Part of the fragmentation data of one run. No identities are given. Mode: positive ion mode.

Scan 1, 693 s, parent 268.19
ions <- data.frame(mz = c(210.0377, 219.9289, 222.2016, 226.1234, 232.9972, 239.9303, 241.1086, 250.1491, 251.0697, 253.0179),
  intensity = c(17, 17, 15, 36, 14, 20, 15, 100, 74, 18))

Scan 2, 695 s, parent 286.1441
ions <- data.frame(mz = c(134.9405, 172.9609, 200.9160, 222.0584, 224.1389, 240.0125, 254.0933, 257.9388, 268.0243, 268.9012),
  intensity = c(4, 4, 100, 5, 3, 4, 12, 5, 17, 10))

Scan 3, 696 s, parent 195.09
ions <- data.frame(mz = c(96.9636, 132.8676, 135.0120, 137.9352, 149.0257, 151.0468, 153.0391, 162.9746, 166.9736, 176.9108),
  intensity = c(10, 9, 12, 80, 16, 12, 8, 23, 100, 67))

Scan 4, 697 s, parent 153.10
ions <- data.frame(mz = c(82.9788, 83.9648, 107.0790, 110.9174, 117.0000, 120.9965, 124.9564, 135.0993, 135.9222, 138.8724),
  intensity = c(18, 16, 14, 18, 4, 100, 28, 89, 24, 8))

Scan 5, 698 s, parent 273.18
ions <- data.frame(mz = c(108.9279, 122.9786, 177.0623, 178.9806, 185.0932, 197.0263, 213.0883, 227.0229, 245.1172, 254.9668),
  intensity = c(7, 6, 9, 23, 5, 26, 5, 25, 6, 100))

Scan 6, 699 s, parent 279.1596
ions <- data.frame(mz = c(176.0284, 205.9501, 233.8140, 237.1426, 238.0078, 247.9299, 251.8736, 262.0219, 263.0080, 265.0727),
  intensity = c(13, 15, 53, 19, 11, 100, 33, 93, 51, 15))

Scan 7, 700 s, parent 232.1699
ions <- data.frame(mz = c(90.8859, 104.8819, 113.9203, 119.0019, 188.0623, 191.1260, 192.0382, 205.8699, 215.9427, 217.0075),
  intensity = c(10, 12, 8, 8, 18, 9, 32, 10, 36, 100))

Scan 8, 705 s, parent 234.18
ions <- data.frame(mz = c(90.9228, 105.9657, 141.9571, 147.8832, 178.0870, 188.1001, 192.0851, 206.1098, 216.0024, 216.9360),
  intensity = c(24, 8, 10, 9, 7, 13, 28, 9, 25, 100))

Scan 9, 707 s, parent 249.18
ions <- data.frame(mz = c(175.0037, 188.9495, 190.9847, 202.9422, 205.0092, 206.9895, 213.0678, 221.0029, 230.9953, 232.1010),
  intensity = c(12, 14, 8, 12, 7, 6, 6, 6, 100, 6))

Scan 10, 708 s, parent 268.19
ions <- data.frame(mz = c(183.1288, 211.0646, 211.8872, 222.0866, 233.0448, 236.9371, 238.1428, 240.1578, 249.9961, 250.9808),
  intensity = c(14, 17, 37, 16, 24, 17, 19, 22, 100, 41))

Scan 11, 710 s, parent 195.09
ions <- data.frame(mz = c(89.0117, 125.0087, 133.0422, 135.0185, 137.9368, 148.9977, 152.8423, 162.9514, 166.9021, 176.9527),
  intensity = c(7, 8, 17, 16, 100, 20, 8, 16, 78, 70))

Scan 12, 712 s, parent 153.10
ions <- data.frame(mz = c(84.0246, 93.0313, 94.9710, 109.1181, 110.9511, 120.9701, 124.1657, 124.9449, 135.0312, 136.1536),
  intensity = c(41, 8, 36, 8, 28, 70, 14, 19, 100, 28))

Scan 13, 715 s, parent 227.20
ions <- data.frame(mz = c(153.0214, 163.0826, 167.1035, 170.8838, 181.0305, 184.9948, 190.9802, 195.0277, 199.0164, 208.9644),
  intensity = c(5, 7, 6, 5, 14, 12, 12, 5, 10, 100))

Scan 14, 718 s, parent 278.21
ions <- data.frame(mz = c(163.9412, 209.9763, 221.0642, 222.0991, 232.1099, 235.0460, 236.0145, 245.9975, 250.1807, 260.1220),
  intensity = c(7, 28, 14, 20, 8, 19, 100, 8, 6, 55))

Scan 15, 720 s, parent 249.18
ions <- data.frame(mz = c(174.8903, 187.0137, 189.1190, 191.0209, 203.0464, 207.0843, 212.9618, 221.0312, 230.9655, 232.1340),
  intensity = c(20, 4, 14, 5, 6, 9, 8, 6, 100, 4))

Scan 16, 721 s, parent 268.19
ions <- data.frame(mz = c(115.9443, 182.9769, 211.9517, 222.0548, 224.0091, 226.0787, 240.0541, 250.0496, 250.8929, 253.1015),
  intensity = c(16, 15, 58, 40, 23, 14, 22, 100, 32, 15))

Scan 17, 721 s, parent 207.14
ions <- data.frame(mz = c(88.8726, 119.0144, 132.9114, 144.8739, 146.9201, 150.8955, 160.9138, 165.0487, 179.0512, 189.1021),
  intensity = c(42, 24, 61, 34, 34, 100, 27, 31, 29, 93))

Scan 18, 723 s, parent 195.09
ions <- data.frame(mz = c(120.9371, 135.0466, 137.9988, 138.9203, 148.9215, 151.1212, 162.9563, 166.9155, 177.1067, 180.0368),
  intensity = c(17, 18, 99, 14, 14, 15, 18, 39, 100, 19))

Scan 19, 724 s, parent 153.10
ions <- data.frame(mz = c(83.9151, 94.9512, 106.9358, 108.9556, 111.0193, 120.8789, 124.9706, 134.9821, 135.9123, 138.9115),
  intensity = c(18, 22, 36, 23, 23, 89, 28, 100, 11, 10))

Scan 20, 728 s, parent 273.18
ions <- data.frame(mz = c(99.9103, 100.9036, 122.9034, 179.1786, 197.0411, 215.0536, 227.0001, 230.9400, 245.1086, 255.1039),
  intensity = c(66, 32, 6, 24, 34, 6, 23, 5, 6, 100))

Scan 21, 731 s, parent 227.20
ions <- data.frame(mz = c(149.0339, 153.0379, 166.9852, 171.0714, 181.0043, 184.9672, 191.0816, 195.0302, 199.0257, 209.0200),
  intensity = c(7, 6, 9, 10, 22, 19, 13, 12, 15, 100))

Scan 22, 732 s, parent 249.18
ions <- data.frame(mz = c(161.0357, 175.0693, 189.0260, 190.9584, 203.0576, 204.9503, 207.1476, 213.0976, 231.0490, 231.9969),
  intensity = c(3, 12, 11, 4, 10, 5, 6, 6, 100, 5))

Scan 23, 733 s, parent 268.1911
ions <- data.frame(mz = c(123.9609, 149.9368, 183.0483, 194.2211, 197.1815, 211.9896, 220.0005, 222.1175, 250.0127, 250.9440),
  intensity = c(13, 12, 68, 10, 15, 36, 12, 22, 100, 41))

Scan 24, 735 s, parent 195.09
ions <- data.frame(mz = c(134.8660, 137.8611, 138.8682, 149.1229, 153.0661, 158.9868, 162.9430, 166.9367, 177.0056, 180.0253),
  intensity = c(14, 100, 13, 16, 10, 10, 10, 62, 70, 28))

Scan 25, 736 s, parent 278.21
ions <- data.frame(mz = c(145.0120, 192.9824, 201.0404, 204.0298, 209.9428, 233.0274, 236.0778, 246.0970, 249.9649, 260.1644),
  intensity = c(5, 6, 18, 16, 14, 4, 11, 6, 5, 100))

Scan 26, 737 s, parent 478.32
ions <- data.frame(mz = c(270.2282, 308.1756, 353.0615, 393.1911, 402.4340, 431.6640, 443.0637, 460.2110, 460.8039, 469.4591),
  intensity = c(14, 18, 48, 56, 14, 13, 22, 76, 48, 100))

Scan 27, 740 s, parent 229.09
ions <- data.frame(mz = c(104.8496, 150.8747, 154.9807, 172.8624, 183.0524, 185.0147, 186.9626, 193.0690, 201.0803, 210.9372),
  intensity = c(23, 100, 10, 18, 6, 5, 7, 8, 6, 64))

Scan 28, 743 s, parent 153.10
ions <- data.frame(mz = c(68.8892, 83.9882, 95.0472, 98.9717, 109.0379, 110.9170, 120.9749, 125.0090, 134.9907, 136.0550),
  intensity = c(7, 37, 9, 8, 7, 21, 52, 100, 88, 31))

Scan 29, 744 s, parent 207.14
ions <- data.frame(mz = c(89.0219, 129.0596, 132.9755, 144.9612, 147.0242, 150.9817, 164.9401, 174.8164, 179.0413, 189.0199),
  intensity = c(18, 21, 56, 27, 31, 78, 44, 16, 22, 100))

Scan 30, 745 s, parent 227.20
ions <- data.frame(mz = c(153.0507, 158.8643, 163.0780, 171.0461, 181.0055, 184.9184, 191.0083, 195.0154, 199.0370, 209.0175),
  intensity = c(6, 7, 9, 6, 27, 15, 11, 9, 11, 100))

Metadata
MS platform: LTQ Orbitrap XL
Study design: Non-target screening of polar organic contaminants in Swiss wastewater effluent using high resolution MS/MS.
Preparation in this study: LC-HRMS/MS on LTQ Orbitrap XL, positive electrospray ionization mode.
Method: positive mode, LTQ Orbitrap XL
Material: wastewater effluent
Dataset: Characterising Swiss Wastewater with HR-MS/MS 2014
